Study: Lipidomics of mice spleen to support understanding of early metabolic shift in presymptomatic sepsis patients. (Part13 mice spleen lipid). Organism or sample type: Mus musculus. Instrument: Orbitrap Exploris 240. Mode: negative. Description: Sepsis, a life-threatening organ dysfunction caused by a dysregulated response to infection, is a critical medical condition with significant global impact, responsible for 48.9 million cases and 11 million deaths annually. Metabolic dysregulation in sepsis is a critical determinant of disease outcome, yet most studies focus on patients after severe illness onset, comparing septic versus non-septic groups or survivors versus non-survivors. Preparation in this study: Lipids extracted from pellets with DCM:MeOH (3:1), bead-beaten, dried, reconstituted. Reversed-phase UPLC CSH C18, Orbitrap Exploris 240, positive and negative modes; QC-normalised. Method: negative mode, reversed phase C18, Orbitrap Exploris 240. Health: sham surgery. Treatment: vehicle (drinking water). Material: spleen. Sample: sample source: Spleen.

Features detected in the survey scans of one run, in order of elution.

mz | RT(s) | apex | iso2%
1010.477 | 630 | 1.0e5 | -
203.087 | 631 | 5.4e5 | -
1033.474 | 631 | 2.0e5 | -
1178.151 | 631 | 1.8e5 | -
299.044 | 631 | 1.7e5 | -
1056.246 | 631 | 1.6e5 | -
1156.133 | 631 | 1.6e5 | -
918.486 | 631 | 1.5e5 | -
729.178 | 631 | 1.2e5 | -
981.467 | 631 | 1.2e5 | -
1045.174 | 631 | 1.0e5 | -
1101.213 | 631 | 5.0e5 | -
1137.247 | 631 | 3.2e5 | 100
203.074 | 631 | 2.5e5 | -
1067.221 | 631 | 1.9e5 | -
892.484 | 631 | 1.8e5 | -
928.514 | 631 | 1.7e5 | -
1122.134 | 631 | 1.7e5 | -
1115.221 | 631 | 1.4e5 | -
913.481 | 631 | 1.3e5 | -
1023.207 | 631 | 1.1e5 | -
827.498 | 631 | 1.0e5 | -
224.027 | 632 | 8.3e5 | -
964.484 | 632 | 8.1e5 | -
902.513 | 632 | 7.2e5 | 24
241.056 | 632 | 6.5e5 | -
225.025 | 632 | 4.5e5 | -
1174.150 | 632 | 3.6e5 | 94
880.519 | 632 | 3.1e5 | -
1094.441 | 632 | 2.9e5 | -
886.480 | 632 | 2.7e5 | -
851.511 | 632 | 2.6e5 | -
1112.151 | 632 | 2.5e5 | -
954.458 | 632 | 2.1e5 | -
825.500 | 632 | 2.0e5 | -
1050.251 | 632 | 2.0e5 | -
829.534 | 632 | 1.9e5 | -
803.195 | 632 | 1.8e5 | -
914.473 | 632 | 1.7e5 | -
1026.108 | 632 | 1.7e5 | -
957.464 | 632 | 1.7e5 | -
1170.118 | 632 | 1.4e5 | -
1043.173 | 632 | 1.3e5 | -
1110.178 | 632 | 1.3e5 | -
749.134 | 632 | 1.0e5 | -
1032.470 | 633 | 3.8e5 | -
1147.198 | 633 | 3.7e5 | -
1145.199 | 633 | 3.2e5 | -
1144.083 | 633 | 3.1e5 | -
1155.132 | 633 | 2.6e5 | -
1069.144 | 633 | 2.1e5 | -
1059.231 | 633 | 2.0e5 | -
1080.174 | 633 | 1.7e5 | -
750.543 | 633 | 1.6e5 | -
1183.128 | 633 | 1.5e5 | -
951.143 | 633 | 1.2e5 | -
912.468 | 633 | 2.0e5 | -
1071.143 | 633 | 1.9e5 | -
1048.446 | 633 | 1.4e5 | -
593.122 | 633 | 1.1e5 | -
1038.230 | 633 | 1.1e5 | -
1164.123 | 634 | 5.8e5 | -
911.463 | 634 | 1.6e5 | -
744.546 | 634 | 1.3e5 | -
872.496 | 634 | 1.2e5 | -
1168.118 | 635 | 3.8e5 | -
1025.442 | 635 | 2.1e5 | -
1141.084 | 635 | 2.0e5 | -
980.458 | 635 | 1.8e5 | -
1208.166 | 635 | 1.4e5 | -
421.226 | 635 | 1.2e5 | -
595.101 | 635 | 4.0e5 | 41
1069.217 | 635 | 2.4e5 | -
1131.114 | 635 | 1.9e5 | -
1137.144 | 635 | 1.8e5 | -
1102.116 | 635 | 1.7e5 | -
1150.126 | 635 | 1.7e5 | -
1100.459 | 635 | 1.6e5 | -
953.127 | 635 | 1.4e5 | 74
1159.149 | 635 | 1.4e5 | -
810.526 | 635 | 1.0e5 | -
743.542 | 636 | 4.1e5 | -
1141.229 | 636 | 1.5e5 | -
1026.170 | 637 | 3.7e5 | -
1145.082 | 637 | 1.8e5 | -
1163.203 | 637 | 1.5e5 | -
1206.167 | 637 | 1.3e5 | -
1129.112 | 637 | 3.1e5 | -
641.106 | 637 | 1.3e5 | -
860.541 | 638 | 2.0e5 | -
922.513 | 638 | 1.3e5 | -
1140.081 | 638 | 2.3e5 | -
977.153 | 638 | 1.1e5 | -
945.181 | 638 | 1.1e5 | -
1183.127 | 638 | 1.0e5 | -
840.612 | 639 | 3.4e5 | -
1012.200 | 639 | 1.0e5 | -
893.155 | 641 | 3.3e5 | -
966.195 | 642 | 3.0e5 | -
875.145 | 642 | 1.5e5 | 69
